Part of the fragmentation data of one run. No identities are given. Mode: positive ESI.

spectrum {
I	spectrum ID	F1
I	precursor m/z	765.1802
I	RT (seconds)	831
|ProductMz|Int.|
|---|---|
|117.0927|7|
|157.1234|8|
|184.8888|6|
|186.1230|7|
|371.2425|6|
|442.2721|5|
|464.2995|7|
|491.3072|6|
|533.3591|8|
|562.3731|6|
|563.3839|6|
|621.4241|5|
|637.4179|6|
|707.1480|8|
|709.1519|5|
|711.8085|7|
|725.4459|5|
|737.5093|6|
|745.8422|13|
|746.4856|7|
|761.1714|9|
|765.1808|100|
}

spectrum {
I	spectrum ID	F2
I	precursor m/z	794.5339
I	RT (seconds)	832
|ProductMz|Int.|
|---|---|
|115.0793|8|
|205.1454|10|
|233.1721|11|
|403.2447|9|
|407.2631|8|
|518.8387|8|
|525.2685|8|
|539.9705|7|
|569.3798|9|
|590.7325|8|
|593.3911|10|
|599.3691|10|
|668.1175|7|
|719.4746|8|
|723.8708|7|
|736.4825|8|
|741.4981|14|
|769.4833|10|
|779.9062|8|
|791.5355|8|
|791.7643|9|
|794.5342|100|
}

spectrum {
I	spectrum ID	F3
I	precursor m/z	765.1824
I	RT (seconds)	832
|ProductMz|Int.|
|---|---|
|117.0926|4|
|157.1271|3|
|166.1340|3|
|175.1318|5|
|186.1264|5|
|233.1795|4|
|261.1334|4|
|273.1814|4|
|331.2089|3|
|389.2472|4|
|424.2672|5|
|430.2907|4|
|467.3146|4|
|475.2990|3|
|533.8486|3|
|543.3237|3|
|555.3661|5|
|613.8946|3|
|712.1405|4|
|762.9018|4|
|763.5242|4|
|765.1835|100|
}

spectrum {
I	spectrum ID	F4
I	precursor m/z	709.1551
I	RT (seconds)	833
|ProductMz|Int.|
|---|---|
|117.0880|37|
|175.1332|30|
|215.1468|30|
|233.1731|29|
|366.2371|65|
|395.2506|50|
|395.7482|28|
|419.2597|28|
|424.2684|42|
|431.2750|29|
|438.2854|28|
|453.2933|33|
|482.3044|33|
|496.3360|28|
|504.3301|30|
|511.3336|30|
|569.3597|34|
|682.1099|36|
|706.1270|37|
|706.7925|58|
|707.1343|100|
|707.4733|47|
}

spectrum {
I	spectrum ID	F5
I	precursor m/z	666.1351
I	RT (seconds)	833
|ProductMz|Int.|
|---|---|
|175.1317|25|
|206.1395|24|
|313.2031|26|
|342.2218|29|
|380.2380|26|
|389.2475|37|
|409.2504|43|
|433.2710|26|
|438.2825|34|
|447.2895|33|
|467.8100|33|
|505.3309|37|
|525.3505|34|
|563.3801|23|
|621.4172|33|
|622.0327|34|
|663.1147|66|
|663.4364|100|
|663.6856|30|
|664.1091|37|
|664.1803|32|
|664.4379|42|
}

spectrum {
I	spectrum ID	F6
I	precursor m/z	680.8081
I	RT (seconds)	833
|ProductMz|Int.|
|---|---|
|117.0898|47|
|157.1239|38|
|166.1284|44|
|351.7366|35|
|375.2349|38|
|433.2659|37|
|438.2810|44|
|496.3209|44|
|522.6808|35|
|525.3495|52|
|549.3474|38|
|565.2745|36|
|577.4048|35|
|593.3754|38|
|628.7697|36|
|641.4062|45|
|677.4529|36|
|677.7945|75|
|678.1214|100|
|678.1836|55|
|678.4737|44|
|678.7720|36|
}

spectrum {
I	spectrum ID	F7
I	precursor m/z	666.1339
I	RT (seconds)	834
|ProductMz|Int.|
|---|---|
|117.0910|50|
|233.1698|50|
|313.1969|40|
|351.2245|43|
|380.2444|48|
|409.2672|94|
|438.2892|93|
|438.7800|40|
|447.2892|100|
|467.3083|60|
|505.3404|73|
|525.3517|44|
|554.3589|40|
|563.3756|49|
|621.4165|44|
|662.7765|44|
|663.1048|50|
|663.4385|60|
|663.6846|85|
|663.7731|60|
|663.9453|45|
|664.1920|56|
}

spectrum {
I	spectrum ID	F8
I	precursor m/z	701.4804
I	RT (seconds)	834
|ProductMz|Int.|
|---|---|
|137.1059|8|
|157.1070|12|
|175.1323|14|
|195.0014|15|
|233.1797|9|
|331.2075|8|
|359.3076|8|
|371.2372|12|
|388.2442|11|
|388.7493|8|
|433.2734|11|
|447.2920|10|
|459.7819|10|
|491.3112|10|
|505.3269|12|
|621.4100|22|
|637.7745|10|
|666.4383|9|
|682.4894|11|
|697.8010|8|
|699.9677|15|
|701.4727|100|
}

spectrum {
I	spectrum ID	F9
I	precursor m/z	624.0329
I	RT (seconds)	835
|ProductMz|Int.|
|---|---|
|269.9351|1|
|289.9420|1|
|331.9506|2|
|351.9565|1|
|393.9689|3|
|413.9750|3|
|415.9707|2|
|455.9877|2|
|475.9942|3|
|477.9876|5|
|540.0047|13|
|541.0083|2|
|558.0138|5|
|622.0281|100|
|624.0316|3|
}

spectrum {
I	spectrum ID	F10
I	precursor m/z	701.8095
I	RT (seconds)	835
|ProductMz|Int.|
|---|---|
|108.0876|9|
|115.0762|6|
|157.1245|5|
|195.0006|5|
|419.2666|5|
|430.2713|6|
|431.2694|6|
|447.2939|5|
|467.3058|8|
|505.3364|5|
|518.8467|6|
|621.4236|6|
|648.0537|9|
|648.4351|11|
|649.4313|6|
|682.8156|5|
|685.7273|5|
|699.4779|6|
|699.8022|7|
|699.9627|6|
|700.2013|11|
|701.8063|100|
}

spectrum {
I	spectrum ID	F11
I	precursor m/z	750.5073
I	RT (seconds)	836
|ProductMz|Int.|
|---|---|
|117.0901|7|
|137.1094|5|
|175.1343|6|
|233.1774|4|
|272.3302|5|
|389.2435|6|
|403.2418|5|
|408.2517|4|
|409.2576|6|
|462.9967|4|
|518.3447|5|
|555.3770|7|
|564.3821|4|
|697.1378|5|
|697.8061|4|
|716.6869|4|
|745.4636|4|
|747.4972|8|
|747.9562|4|
|747.9971|5|
|748.2379|5|
|750.5059|100|
}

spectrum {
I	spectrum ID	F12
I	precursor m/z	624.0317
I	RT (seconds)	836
|ProductMz|Int.|
|---|---|
|289.9445|1|
|291.9387|1|
|331.9517|2|
|351.9567|2|
|373.9629|1|
|393.9676|3|
|395.9689|1|
|413.9754|2|
|415.9700|2|
|455.9867|3|
|457.9805|1|
|475.9912|2|
|477.9893|6|
|478.9877|1|
|540.0043|13|
|541.0053|2|
|558.0161|4|
|622.0292|100|
|624.0309|3|
}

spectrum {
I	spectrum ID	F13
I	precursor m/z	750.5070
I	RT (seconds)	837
|ProductMz|Int.|
|---|---|
|115.0778|4|
|157.1030|5|
|175.1338|4|
|255.1557|5|
|325.2167|3|
|389.2452|3|
|409.2609|4|
|429.2751|5|
|438.7757|4|
|446.7910|3|
|447.2932|4|
|488.3312|3|
|505.3340|7|
|562.3674|4|
|563.3760|5|
|621.4028|3|
|701.7561|3|
|713.1854|3|
|722.4952|4|
|748.2424|4|
|748.5118|10|
|750.5057|100|
}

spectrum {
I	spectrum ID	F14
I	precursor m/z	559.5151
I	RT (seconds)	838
|ProductMz|Int.|
|---|---|
|135.1251|6|
|145.0521|7|
|187.0600|5|
|212.0668|5|
|252.9273|6|
|287.1345|5|
|292.9267|6|
|306.2013|5|
|343.7856|7|
|384.0948|7|
|437.7883|6|
|452.1157|5|
|455.1507|6|
|500.1652|6|
|512.0341|6|
|515.3359|7|
|520.5082|5|
|543.4768|5|
|557.2310|5|
|557.4095|6|
|557.5035|7|
|559.5123|100|
}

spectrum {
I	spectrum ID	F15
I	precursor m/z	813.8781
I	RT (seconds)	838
|ProductMz|Int.|
|---|---|
|175.1313|10|
|177.1131|12|
|231.1266|7|
|351.7240|10|
|368.2161|7|
|429.2852|11|
|432.2702|8|
|512.3088|8|
|533.3314|8|
|563.3947|7|
|599.3738|9|
|600.3828|8|
|657.4348|7|
|667.4624|12|
|726.1642|8|
|764.8893|8|
|770.7525|8|
|788.6954|7|
|795.5458|7|
|811.5364|7|
|812.0135|8|
|813.8786|100|
}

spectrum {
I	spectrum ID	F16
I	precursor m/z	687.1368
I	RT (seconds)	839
|ProductMz|Int.|
|---|---|
|108.0870|10|
|115.0721|8|
|137.1068|9|
|175.1324|9|
|191.9172|6|
|195.1479|6|
|215.1451|9|
|233.1826|6|
|284.8123|10|
|375.2270|6|
|389.2466|7|
|390.2597|7|
|447.2922|13|
|505.3362|10|
|563.3549|10|
|621.3992|8|
|652.4182|6|
|667.4532|19|
|667.7922|9|
|673.4576|6|
|679.4617|9|
|687.1316|100|
}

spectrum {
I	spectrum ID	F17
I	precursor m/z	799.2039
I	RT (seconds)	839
|ProductMz|Int.|
|---|---|
|117.0965|7|
|144.0833|5|
|175.1314|8|
|267.1756|5|
|463.2881|6|
|503.3148|7|
|544.7443|4|
|563.3769|6|
|584.3749|5|
|621.4036|6|
|626.4267|5|
|667.4182|6|
|679.4402|5|
|742.4728|5|
|755.5010|5|
|765.7099|6|
|775.2144|5|
|783.9926|5|
|795.5515|5|
|795.8835|5|
|797.5347|4|
|799.2040|100|
}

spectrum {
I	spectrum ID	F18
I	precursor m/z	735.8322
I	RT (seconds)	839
|ProductMz|Int.|
|---|---|
|146.1183|10|
|233.1780|6|
|260.1760|6|
|313.1920|8|
|389.2506|6|
|419.2601|7|
|438.2838|5|
|445.2767|6|
|447.3020|8|
|505.3328|8|
|594.3660|8|
|604.8973|5|
|678.4663|7|
|682.1252|6|
|682.4714|6|
|716.1305|8|
|716.8259|8|
|721.9446|5|
|730.1816|6|
|732.1614|9|
|733.5229|8|
|735.8314|100|
}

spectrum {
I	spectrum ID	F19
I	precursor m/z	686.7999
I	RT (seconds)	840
|ProductMz|Int.|
|---|---|
|115.0765|5|
|117.0896|5|
|157.1039|5|
|157.1240|5|
|166.1298|5|
|175.1335|12|
|186.1283|8|
|273.1981|6|
|313.1946|5|
|409.2567|5|
|433.2745|5|
|438.2852|5|
|447.2915|5|
|482.3206|6|
|488.3346|5|
|505.3365|10|
|554.8708|5|
|563.3790|6|
|621.4197|6|
|667.4415|9|
|680.4653|6|
|686.8000|100|
}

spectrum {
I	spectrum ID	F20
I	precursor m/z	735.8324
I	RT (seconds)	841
|ProductMz|Int.|
|---|---|
|99.0830|4|
|117.0932|6|
|157.1030|5|
|157.1236|4|
|173.1161|5|
|233.1721|5|
|255.1505|4|
|322.2055|4|
|344.7274|5|
|389.2461|4|
|437.9426|5|
|438.2856|4|
|487.3104|4|
|535.3299|4|
|563.3674|7|
|652.4506|5|
|682.8031|4|
|696.4380|4|
|732.1444|5|
|733.2446|5|
|733.4806|5|
|735.8316|100|
}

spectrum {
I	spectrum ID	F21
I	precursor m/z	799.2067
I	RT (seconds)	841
|ProductMz|Int.|
|---|---|
|115.0743|6|
|117.0899|7|
|233.1754|5|
|409.2575|10|
|431.2588|5|
|490.3179|5|
|533.4007|5|
|592.3834|5|
|664.4344|6|
|675.4218|5|
|737.4984|5|
|737.7896|5|
|742.1368|5|
|744.3124|5|
|745.8389|7|
|764.2514|6|
|769.3160|5|
|771.6638|5|
|780.2400|5|
|793.5361|5|
|796.5336|6|
|799.2048|100|
}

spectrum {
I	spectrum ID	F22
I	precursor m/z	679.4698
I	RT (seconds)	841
|ProductMz|Int.|
|---|---|
|117.0902|63|
|157.1041|46|
|175.1322|62|
|313.2005|50|
|371.2415|46|
|380.2437|64|
|380.7446|100|
|408.2584|46|
|409.2634|86|
|410.2638|74|
|447.2939|43|
|467.7998|54|
|487.3356|42|
|496.3320|76|
|496.8298|48|
|505.3295|54|
|554.3661|70|
|563.3806|78|
|603.4062|46|
|677.4547|58|
|677.7964|56|
|677.9421|99|
}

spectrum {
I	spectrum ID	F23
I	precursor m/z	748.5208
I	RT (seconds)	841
|ProductMz|Int.|
|---|---|
|117.0914|59|
|157.1191|42|
|175.1288|56|
|190.8985|53|
|262.1444|38|
|313.1884|40|
|417.2484|37|
|449.2599|44|
|475.2969|44|
|505.3139|41|
|533.3362|37|
|562.3497|41|
|620.9051|38|
|649.4355|42|
|687.4747|46|
|692.4723|44|
|723.4827|38|
|745.1380|45|
|745.5060|45|
|745.8403|80|
|746.1567|74|
|746.4998|100|
}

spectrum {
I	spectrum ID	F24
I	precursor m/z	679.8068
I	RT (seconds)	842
|ProductMz|Int.|
|---|---|
|117.0925|64|
|157.1045|38|
|186.1241|55|
|313.1940|35|
|331.2112|35|
|351.2232|44|
|371.2361|37|
|390.2480|39|
|409.2616|76|
|409.7681|62|
|438.2876|87|
|438.7840|44|
|447.2903|57|
|467.3121|100|
|467.8091|37|
|496.3269|62|
|505.3233|44|
|563.3798|35|
|677.4511|44|
|677.7834|50|
|678.1265|51|
|678.2004|67|
}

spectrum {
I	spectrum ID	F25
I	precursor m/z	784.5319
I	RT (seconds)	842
|ProductMz|Int.|
|---|---|
|175.1342|8|
|233.1723|8|
|435.2557|7|
|439.2763|9|
|480.9521|7|
|482.8132|7|
|486.2513|7|
|496.3220|8|
|503.3350|8|
|534.3253|7|
|554.3785|9|
|563.3837|7|
|613.4124|7|
|666.4571|7|
|687.1406|7|
|726.1592|7|
|730.8454|8|
|731.4873|8|
|731.8256|7|
|735.8554|7|
|782.5266|9|
|784.5276|100|
}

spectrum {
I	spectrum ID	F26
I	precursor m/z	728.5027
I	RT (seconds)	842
|ProductMz|Int.|
|---|---|
|115.0729|59|
|179.1138|52|
|361.2196|54|
|380.2427|52|
|380.7416|57|
|400.2633|55|
|438.2768|53|
|453.2941|54|
|453.7918|69|
|467.3027|60|
|482.3030|60|
|563.3748|52|
|576.3671|57|
|619.4182|51|
|627.4130|51|
|725.4841|63|
|725.7347|55|
|726.1682|58|
|726.2574|62|
|726.4879|100|
|726.7385|56|
|726.8137|87|
}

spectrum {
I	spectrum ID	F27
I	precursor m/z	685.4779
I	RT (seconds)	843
|ProductMz|Int.|
|---|---|
|117.0929|48|
|175.1360|42|
|291.2111|43|
|313.2014|52|
|342.2145|50|
|380.2531|51|
|409.2708|45|
|409.7666|50|
|438.2805|62|
|447.2896|81|
|467.3045|63|
|496.3361|47|
|505.3361|61|
|506.3344|61|
|525.3538|50|
|563.3703|74|
|583.9005|43|
|621.4166|95|
|679.4689|69|
|680.4568|60|
|682.4548|100|
|682.7902|91|
}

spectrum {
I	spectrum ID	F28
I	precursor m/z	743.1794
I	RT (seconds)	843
|ProductMz|Int.|
|---|---|
|371.2419|17|
|388.7421|17|
|389.2485|18|
|405.2493|18|
|417.7593|24|
|445.2750|16|
|446.2901|16|
|463.2846|23|
|464.2785|17|
|475.8092|21|
|504.3167|17|
|506.3370|19|
|533.8451|16|
|686.7974|100|
|687.1345|93|
|687.4618|78|
|687.8050|51|
|688.1371|38|
|740.4978|26|
|740.8284|62|
|741.1592|28|
|741.4994|39|
}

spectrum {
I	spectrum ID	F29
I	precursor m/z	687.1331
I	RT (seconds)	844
|ProductMz|Int.|
|---|---|
|108.0864|3|
|117.0916|2|
|157.1013|2|
|175.1320|2|
|186.1212|4|
|331.2024|2|
|380.2447|2|
|389.2529|2|
|438.2889|3|
|438.7921|2|
|447.2888|3|
|467.3019|3|
|467.3070|3|
|505.3325|2|
|525.8371|2|
|554.3755|2|
|563.3672|2|
|622.4257|2|
|667.8022|3|
|679.4470|3|
|680.4653|2|
|687.1346|100|
}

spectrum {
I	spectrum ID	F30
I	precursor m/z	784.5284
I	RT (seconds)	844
|ProductMz|Int.|
|---|---|
|101.0949|5|
|117.0927|7|
|175.1368|6|
|184.0726|7|
|187.1062|6|
|215.1459|8|
|364.2234|6|
|371.2457|6|
|388.2445|9|
|503.3074|6|
|598.3932|6|
|679.4559|8|
|701.4607|9|
|715.4540|8|
|726.4758|7|
|731.1661|7|
|739.4891|6|
|739.9896|6|
|781.5210|5|
|782.2018|7|
|782.5288|5|
|784.5302|100|
}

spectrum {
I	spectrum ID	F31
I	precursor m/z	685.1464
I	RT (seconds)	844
|ProductMz|Int.|
|---|---|
|117.0928|50|
|195.8021|38|
|233.1777|66|
|351.2224|60|
|380.2459|91|
|389.2505|64|
|408.7426|38|
|409.2611|68|
|438.2855|63|
|438.7874|43|
|439.2896|43|
|447.2950|41|
|467.3042|72|
|467.8061|53|
|505.3315|39|
|564.3779|41|
|621.4198|48|
|679.4548|67|
|680.4696|39|
|682.1330|83|
|682.4610|100|
|682.7934|53|
}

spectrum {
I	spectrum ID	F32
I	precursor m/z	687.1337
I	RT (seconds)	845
|ProductMz|Int.|
|---|---|
|175.1304|2|
|186.1223|3|
|215.1419|2|
|313.1961|2|
|371.2448|2|
|380.2502|2|
|389.2482|2|
|409.2635|3|
|438.2864|2|
|447.2848|3|
|448.3056|2|
|467.3082|2|
|496.3287|2|
|496.8264|3|
|505.3359|2|
|506.3381|2|
|525.3434|3|
|554.3675|2|
|563.3743|2|
|621.4169|2|
|679.4537|2|
|687.1331|100|
}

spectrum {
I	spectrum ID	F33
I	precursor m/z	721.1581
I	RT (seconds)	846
|ProductMz|Int.|
|---|---|
|108.0838|7|
|117.0914|10|
|175.1314|12|
|182.8596|5|
|233.1815|6|
|267.1725|5|
|344.2171|5|
|352.7178|5|
|447.2878|7|
|504.3246|5|
|505.3275|5|
|526.8574|8|
|546.3606|6|
|562.9731|5|
|563.3819|5|
|621.4059|5|
|663.4655|5|
|667.4480|6|
|715.6223|6|
|717.4911|5|
|718.1534|6|
|721.1548|100|
}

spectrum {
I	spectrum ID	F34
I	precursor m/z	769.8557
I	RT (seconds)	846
|ProductMz|Int.|
|---|---|
|117.0916|6|
|157.1188|6|
|175.1314|6|
|186.1183|8|
|253.1649|5|
|259.1595|8|
|347.2022|6|
|402.2066|5|
|453.2878|7|
|490.3007|6|
|591.9090|8|
|641.4158|5|
|716.5004|6|
|716.8192|6|
|725.7199|6|
|725.9846|6|
|751.1648|6|
|766.5394|6|
|767.1514|6|
|767.7970|7|
|768.0446|6|
|769.8521|100|
}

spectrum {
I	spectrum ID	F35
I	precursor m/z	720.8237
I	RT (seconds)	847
|ProductMz|Int.|
|---|---|
|117.0914|6|
|157.1219|5|
|166.1309|7|
|215.1385|6|
|313.1963|6|
|373.2300|6|
|389.2560|7|
|402.2587|5|
|409.2710|5|
|431.7880|6|
|439.7877|6|
|549.3433|5|
|570.3608|5|
|574.3868|5|
|619.4113|6|
|667.4384|6|
|678.4515|6|
|679.4511|8|
|687.1267|6|
|700.2186|6|
|718.9607|5|
|720.8204|100|
}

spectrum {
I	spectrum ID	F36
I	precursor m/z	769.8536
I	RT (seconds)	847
|ProductMz|Int.|
|---|---|
|117.0903|6|
|186.1258|8|
|194.1265|5|
|233.1721|6|
|389.2434|7|
|417.2644|7|
|453.2903|7|
|475.8072|7|
|504.8320|5|
|505.3121|5|
|511.3253|5|
|540.3453|6|
|562.8765|7|
|593.3934|6|
|660.4136|5|
|687.1408|8|
|714.4673|6|
|725.7040|7|
|737.4886|6|
|767.2535|8|
|768.1375|5|
|769.8521|100|
}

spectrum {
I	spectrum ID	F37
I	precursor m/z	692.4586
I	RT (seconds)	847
|ProductMz|Int.|
|---|---|
|117.0916|28|
|175.1299|32|
|179.1155|37|
|190.9023|46|
|233.1743|42|
|282.1753|28|
|390.2522|25|
|402.2521|56|
|409.2604|30|
|438.7928|34|
|447.2924|39|
|460.3026|27|
|496.3255|52|
|505.3358|55|
|525.8756|39|
|667.7856|35|
|688.9507|45|
|689.1269|34|
|689.1858|36|
|689.4409|31|
|690.4564|32|
|692.4678|100|
}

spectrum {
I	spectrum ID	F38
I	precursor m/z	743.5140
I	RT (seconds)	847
|ProductMz|Int.|
|---|---|
|71.9793|10|
|175.1338|13|
|359.2100|14|
|388.7427|13|
|389.2449|10|
|399.2544|10|
|409.2652|11|
|556.3439|9|
|563.3791|11|
|686.8032|57|
|686.9931|12|
|687.1328|100|
|687.4636|50|
|687.8003|30|
|688.7867|12|
|701.4723|13|
|720.8304|14|
|721.1492|13|
|740.8311|24|
|741.1590|18|
|741.4873|12|
|741.8303|32|
}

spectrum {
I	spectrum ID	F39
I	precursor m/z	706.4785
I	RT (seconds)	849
|ProductMz|Int.|
|---|---|
|117.0917|25|
|186.1243|14|
|331.2163|13|
|375.2298|12|
|389.2530|20|
|395.2494|14|
|447.2989|15|
|467.8068|19|
|505.3443|13|
|512.8273|11|
|554.3712|13|
|667.4543|15|
|680.4585|19|
|686.7928|31|
|687.1370|15|
|687.4732|20|
|687.7924|11|
|702.8004|16|
|702.8813|15|
|703.7383|15|
|704.2210|13|
|706.4839|100|
}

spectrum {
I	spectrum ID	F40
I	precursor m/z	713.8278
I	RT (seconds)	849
|ProductMz|Int.|
|---|---|
|117.0923|56|
|175.1299|49|
|179.1094|55|
|186.1243|65|
|313.1920|85|
|331.2069|64|
|380.2441|49|
|389.2469|76|
|409.2663|62|
|433.2678|54|
|438.2911|48|
|447.2911|53|
|496.3379|47|
|505.3376|48|
|518.3369|59|
|567.3871|62|
|576.3754|54|
|686.8025|100|
|687.1399|49|
|711.4830|68|
|711.8090|80|
|712.1414|58|
}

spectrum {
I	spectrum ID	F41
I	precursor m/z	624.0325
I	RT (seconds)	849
|ProductMz|Int.|
|---|---|
|331.9515|1|
|393.9695|3|
|413.9738|1|
|415.9713|3|
|455.9836|2|
|457.9820|1|
|475.9919|4|
|477.9877|4|
|540.0049|12|
|541.0073|2|
|558.0155|5|
|622.0286|100|
|624.0327|2|
}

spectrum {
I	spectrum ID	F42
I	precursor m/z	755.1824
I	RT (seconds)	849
|ProductMz|Int.|
|---|---|
|137.1034|10|
|175.1311|14|
|177.1147|10|
|195.1510|9|
|389.2489|10|
|391.2187|11|
|447.2997|9|
|461.2984|9|
|467.3091|11|
|679.4777|9|
|686.7796|14|
|697.4599|9|
|702.1485|11|
|710.9739|10|
|714.7153|11|
|716.2397|9|
|730.8541|9|
|735.8344|11|
|751.3822|9|
|751.8314|10|
|753.0961|9|
|755.1767|100|
}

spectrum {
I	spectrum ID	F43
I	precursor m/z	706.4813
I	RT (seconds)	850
|ProductMz|Int.|
|---|---|
|115.0751|5|
|157.1190|5|
|166.1268|7|
|175.1347|7|
|186.1246|6|
|244.1583|9|
|371.2471|5|
|375.2354|6|
|487.3073|6|
|505.3280|5|
|524.3478|5|
|556.9495|5|
|661.4447|5|
|686.8073|12|
|687.1354|6|
|687.4637|6|
|703.7014|5|
|703.7213|6|
|703.9540|6|
|704.2233|7|
|704.4590|6|
|706.4811|100|
}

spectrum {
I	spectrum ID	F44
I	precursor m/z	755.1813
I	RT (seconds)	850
|ProductMz|Int.|
|---|---|
|175.1352|9|
|186.1229|6|
|233.1685|7|
|284.8151|7|
|402.7654|6|
|424.7671|8|
|425.2663|7|
|462.3120|7|
|465.2994|7|
|552.3607|8|
|562.3639|10|
|625.4211|7|
|678.4348|6|
|701.4817|14|
|701.8102|12|
|710.9735|8|
|713.4834|7|
|714.7172|6|
|714.9993|6|
|735.8242|7|
|750.9513|6|
|755.1777|100|
}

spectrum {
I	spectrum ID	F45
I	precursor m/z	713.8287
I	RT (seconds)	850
|ProductMz|Int.|
|---|---|
|186.1230|46|
|313.1942|26|
|351.7262|26|
|373.2339|49|
|375.2331|27|
|376.2269|27|
|380.2440|22|
|402.2569|34|
|431.2730|22|
|438.2852|35|
|447.2920|25|
|460.3026|25|
|496.8506|23|
|505.3306|35|
|525.3487|27|
|547.3721|27|
|549.3594|26|
|554.3626|24|
|607.4096|22|
|711.4750|25|
|711.8095|100|
|712.1376|26|
}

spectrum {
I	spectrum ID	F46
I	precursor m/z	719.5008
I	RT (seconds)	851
|ProductMz|Int.|
|---|---|
|117.0899|41|
|179.1139|56|
|315.1887|43|
|380.2491|51|
|402.2595|60|
|409.2702|43|
|409.7760|58|
|438.2846|95|
|439.2889|51|
|467.3034|52|
|489.3170|45|
|549.3453|44|
|607.4062|55|
|667.4556|47|
|678.2021|40|
|695.4449|44|
|716.1539|47|
|716.4711|100|
|716.6939|54|
|716.8231|84|
|717.1469|63|
|717.4960|48|
}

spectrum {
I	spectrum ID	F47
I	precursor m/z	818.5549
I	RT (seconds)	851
|ProductMz|Int.|
|---|---|
|157.1221|6|
|175.1382|9|
|185.1163|6|
|233.1743|13|
|263.1507|7|
|319.1783|6|
|395.2401|7|
|438.2967|6|
|504.8275|8|
|634.9283|9|
|653.5204|7|
|667.7988|6|
|736.4808|7|
|736.7358|7|
|742.2560|6|
|769.8791|6|
|788.8860|6|
|813.3493|7|
|814.2411|6|
|816.0576|9|
|816.8550|6|
|818.5534|100|
}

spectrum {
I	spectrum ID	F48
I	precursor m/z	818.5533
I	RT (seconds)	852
|ProductMz|Int.|
|---|---|
|115.0828|8|
|157.0997|8|
|164.0904|7|
|186.1227|8|
|390.2537|11|
|462.3035|7|
|491.3166|11|
|547.5630|9|
|548.3457|11|
|671.4365|7|
|686.8112|8|
|707.4997|7|
|735.3699|8|
|760.4866|7|
|764.8541|14|
|765.5063|7|
|794.4128|8|
|815.5494|9|
|816.0470|8|
|816.0840|9|
|816.3215|7|
|818.5492|100|
}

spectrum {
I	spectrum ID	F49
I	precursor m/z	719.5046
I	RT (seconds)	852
|ProductMz|Int.|
|---|---|
|322.2085|49|
|350.2589|52|
|380.2407|75|
|389.2507|50|
|402.2550|49|
|458.2962|63|
|460.2975|55|
|467.8087|67|
|489.3231|66|
|496.3206|74|
|518.3451|96|
|525.3436|48|
|563.3893|49|
|667.4546|51|
|678.4534|61|
|698.4608|52|
|716.1641|53|
|716.4789|100|
|716.8140|48|
|717.1548|87|
|717.4673|78|
|717.9733|86|
}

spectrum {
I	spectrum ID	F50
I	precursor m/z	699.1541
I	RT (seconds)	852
|ProductMz|Int.|
|---|---|
|175.1287|45|
|186.1213|54|
|233.1730|56|
|313.1972|37|
|371.7458|40|
|380.2402|44|
|389.2509|34|
|409.2564|96|
|438.2797|54|
|438.7924|100|
|439.2861|57|
|447.3000|48|
|467.3086|69|
|467.8087|38|
|468.3093|35|
|496.3259|53|
|554.3762|56|
|583.3873|37|
|680.4704|36|
|696.8065|62|
|697.1356|54|
|697.4685|71|
}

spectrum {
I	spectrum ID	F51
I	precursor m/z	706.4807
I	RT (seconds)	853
|ProductMz|Int.|
|---|---|
|117.0906|3|
|166.1276|2|
|175.1317|4|
|371.2426|2|
|409.2617|4|
|423.2700|2|
|438.2858|2|
|467.3064|3|
|467.8010|2|
|496.3162|2|
|525.3352|2|
|525.8373|3|
|563.3798|4|
|621.4067|3|
|681.4670|2|
|686.8096|2|
|703.4708|4|
|703.7005|4|
|703.9639|3|
|704.2170|3|
|704.4810|3|
|706.4800|100|
}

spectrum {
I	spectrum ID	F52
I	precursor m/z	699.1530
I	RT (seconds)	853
|ProductMz|Int.|
|---|---|
|117.0904|52|
|157.1033|52|
|175.1304|64|
|244.1664|46|
|313.1929|47|
|331.2047|36|
|351.2228|57|
|380.2436|71|
|380.7449|47|
|389.2512|100|
|409.2644|63|
|438.2891|72|
|447.2887|74|
|467.3039|68|
|467.8098|43|
|496.3264|79|
|525.3534|54|
|525.8566|37|
|583.8968|42|
|696.8015|69|
|697.1376|71|
|697.4695|87|
}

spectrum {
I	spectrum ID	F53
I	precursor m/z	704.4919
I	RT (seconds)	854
|ProductMz|Int.|
|---|---|
|115.0745|26|
|117.0906|31|
|166.1253|29|
|186.1195|43|
|313.1905|32|
|380.2433|33|
|389.2530|48|
|409.7769|39|
|438.2891|37|
|438.7884|30|
|447.2849|31|
|467.3059|27|
|467.8050|40|
|505.3401|44|
|506.3285|32|
|525.3448|35|
|563.3724|28|
|679.4565|32|
|701.4775|49|
|701.8086|100|
|702.1309|43|
|702.4793|55|
}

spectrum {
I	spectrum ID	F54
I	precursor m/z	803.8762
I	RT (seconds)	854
|ProductMz|Int.|
|---|---|
|173.1109|14|
|175.1341|20|
|186.1216|21|
|228.8090|13|
|373.7285|13|
|447.2867|17|
|486.3445|13|
|493.6530|13|
|494.7812|12|
|497.8316|21|
|505.3379|15|
|513.3503|14|
|555.3724|13|
|738.4818|18|
|750.1753|17|
|750.8230|19|
|761.2889|12|
|768.3063|14|
|773.7049|12|
|795.5381|14|
|802.0300|16|
|803.8708|100|
}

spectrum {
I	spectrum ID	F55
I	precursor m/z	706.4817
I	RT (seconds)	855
|ProductMz|Int.|
|---|---|
|157.0993|2|
|175.1289|2|
|197.1134|2|
|381.2414|2|
|389.2535|3|
|447.2854|2|
|467.3015|3|
|467.8123|1|
|505.3322|2|
|554.8631|2|
|561.3693|1|
|563.3702|2|
|674.1036|2|
|679.4424|3|
|687.4825|2|
|702.8000|2|
|703.4595|2|
|703.7199|1|
|703.9733|2|
|704.2084|2|
|704.4481|1|
|706.4808|100|
}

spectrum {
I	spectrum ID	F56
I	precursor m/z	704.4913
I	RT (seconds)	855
|ProductMz|Int.|
|---|---|
|175.1317|56|
|186.1220|59|
|233.1738|39|
|313.2002|40|
|380.2426|53|
|380.7494|45|
|389.2498|86|
|409.2626|54|
|438.2862|55|
|438.7829|44|
|447.2971|100|
|466.2992|37|
|496.3261|42|
|505.3378|49|
|525.3509|36|
|554.3676|43|
|612.4124|41|
|621.4131|58|
|680.4442|41|
|701.4704|79|
|701.8018|44|
|702.1332|44|
}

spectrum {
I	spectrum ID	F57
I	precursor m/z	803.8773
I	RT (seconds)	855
|ProductMz|Int.|
|---|---|
|117.0889|9|
|191.9118|7|
|415.9361|8|
|431.2589|7|
|467.3084|9|
|476.8192|9|
|489.8311|7|
|528.8418|7|
|532.6564|7|
|701.8259|7|
|745.6598|7|
|748.4938|8|
|750.1636|9|
|751.2405|7|
|762.2530|7|
|762.4918|16|
|775.8602|8|
|798.5524|9|
|799.6270|7|
|801.0852|7|
|801.5649|10|
|803.8749|100|
}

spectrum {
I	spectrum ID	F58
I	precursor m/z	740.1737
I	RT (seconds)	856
|ProductMz|Int.|
|---|---|
|117.0918|19|
|157.1246|11|
|186.1207|12|
|243.1456|9|
|380.2347|13|
|389.2805|8|
|467.3409|10|
|518.3387|13|
|534.2101|8|
|659.3963|9|
|680.4653|8|
|686.7964|20|
|687.1336|23|
|687.4686|13|
|696.8260|8|
|714.4630|8|
|717.9987|9|
|736.4781|21|
|736.5116|11|
|737.8546|9|
|738.5052|13|
|740.1713|100|
}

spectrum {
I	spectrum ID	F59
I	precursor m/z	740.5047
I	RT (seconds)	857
|ProductMz|Int.|
|---|---|
|157.1320|6|
|166.1296|8|
|232.1202|6|
|393.2563|5|
|433.2762|7|
|487.3279|7|
|505.3330|7|
|526.8342|6|
|563.3864|7|
|614.4058|6|
|681.7153|5|
|686.8029|7|
|687.1360|13|
|687.4529|6|
|687.7908|7|
|695.9382|6|
|705.4769|10|
|720.4789|6|
|737.1606|7|
|737.4484|6|
|737.4939|9|
|740.5044|100|
}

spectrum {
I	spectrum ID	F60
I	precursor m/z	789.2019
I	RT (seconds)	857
|ProductMz|Int.|
|---|---|
|157.1034|11|
|372.2409|8|
|377.2319|7|
|475.3050|8|
|493.1356|8|
|500.3345|7|
|511.3365|11|
|523.3501|8|
|553.8679|7|
|591.8983|12|
|621.4158|8|
|680.4791|8|
|706.4781|10|
|751.2620|11|
|754.4973|12|
|772.0009|7|
|784.8551|11|
|785.5034|10|
|787.0109|10|
|787.2789|11|
|787.5485|9|
|789.1965|100|
}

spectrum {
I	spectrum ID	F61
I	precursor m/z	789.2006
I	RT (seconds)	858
|ProductMz|Int.|
|---|---|
|233.1696|10|
|244.1396|6|
|273.1860|10|
|432.2760|6|
|475.7984|8|
|486.2674|8|
|506.5818|7|
|525.8390|7|
|529.0110|7|
|620.4142|7|
|706.0023|7|
|726.1647|7|
|730.8100|9|
|735.8357|12|
|749.2397|7|
|751.2271|8|
|762.7666|7|
|773.4944|7|
|786.5309|8|
|786.9921|8|
|787.0455|7|
|789.2008|100|
}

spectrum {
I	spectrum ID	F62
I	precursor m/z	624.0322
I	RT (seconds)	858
|ProductMz|Int.|
|---|---|
|331.9541|1|
|393.9715|3|
|413.9758|2|
|415.9735|2|
|455.9829|3|
|475.9912|3|
|477.9869|5|
|540.0050|12|
|541.0080|2|
|558.0148|4|
|622.0291|100|
|624.0298|3|
}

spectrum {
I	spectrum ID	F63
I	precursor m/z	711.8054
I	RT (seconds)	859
|ProductMz|Int.|
|---|---|
|157.1178|70|
|233.1766|87|
|284.8124|75|
|292.2188|70|
|313.2018|100|
|351.2205|59|
|389.2510|83|
|411.2774|54|
|435.9358|53|
|489.2945|70|
|505.3408|64|
|532.3661|54|
|563.3719|67|
|587.6218|55|
|603.4143|83|
|612.9170|70|
|670.6974|59|
|670.9191|60|
|672.9465|74|
|687.4534|59|
|695.9435|54|
|711.8086|78|
}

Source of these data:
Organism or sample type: Homo sapiens
MS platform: maXis
Preparation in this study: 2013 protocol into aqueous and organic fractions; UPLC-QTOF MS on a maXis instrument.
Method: aqueous extract, maXis
Material: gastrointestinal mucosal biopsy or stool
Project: Human dataset
